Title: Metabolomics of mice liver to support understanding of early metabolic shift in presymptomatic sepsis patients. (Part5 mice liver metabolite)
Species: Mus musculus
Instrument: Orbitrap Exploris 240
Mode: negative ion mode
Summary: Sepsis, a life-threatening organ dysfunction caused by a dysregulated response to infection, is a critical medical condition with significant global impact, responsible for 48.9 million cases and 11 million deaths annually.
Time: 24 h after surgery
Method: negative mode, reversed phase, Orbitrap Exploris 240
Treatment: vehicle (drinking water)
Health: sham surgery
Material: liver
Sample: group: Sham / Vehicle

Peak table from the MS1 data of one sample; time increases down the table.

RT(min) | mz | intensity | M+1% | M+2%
5.05 | 657.062 | 5.9e4 | - | -
5.05 | 185.947 | 5.5e4 | - | -
5.05 | 619.106 | 5.4e4 | - | -
5.05 | 201.071 | 4.7e4 | - | -
5.05 | 511.921 | 4.4e4 | - | -
5.05 | 637.080 | 4.2e4 | - | -
5.05 | 110.976 | 4.2e4 | - | -
5.05 | 191.020 | 4.2e4 | - | -
5.06 | 512.929 | 8.5e4 | - | -
5.06 | 427.915 | 7.7e4 | - | -
5.06 | 459.997 | 6.3e4 | - | -
5.06 | 383.043 | 6.2e4 | - | -
5.06 | 414.945 | 5.7e4 | - | -
5.06 | 466.923 | 5.5e4 | - | -
5.06 | 624.042 | 4.3e4 | - | -
5.07 | 401.967 | 2.3e5 | 27 | 28
5.07 | 429.913 | 7.2e4 | - | -
5.07 | 356.969 | 4.2e4 | - | -
5.08 | 272.162 | 2.2e5 | - | -
5.08 | 126.881 | 1.7e5 | - | -
5.08 | 561.217 | 6.0e4 | - | -
5.08 | 724.079 | 5.8e4 | - | -
5.10 | 679.080 | 2.0e5 | - | -
5.10 | 267.098 | 1.7e5 | - | -
5.11 | 345.178 | 4.8e4 | - | -
5.11 | 282.084 | 4.7e4 | - | -
5.12 | 432.124 | 1.4e5 | - | -
5.12 | 330.167 | 1.4e5 | - | -
5.12 | 332.031 | 1.2e5 | - | -
5.12 | 324.168 | 1.1e5 | - | -
5.12 | 329.183 | 1.0e5 | - | -
5.12 | 322.003 | 9.2e4 | - | -
5.12 | 354.107 | 7.2e4 | - | -
5.12 | 237.934 | 5.1e4 | - | -
5.13 | 325.990 | 2.9e5 | - | -
5.13 | 506.274 | 2.1e5 | 22 | -
5.13 | 327.987 | 1.8e5 | - | -
5.13 | 338.015 | 1.2e5 | - | -
5.13 | 301.050 | 9.0e4 | - | -
5.13 | 428.215 | 7.5e4 | - | -
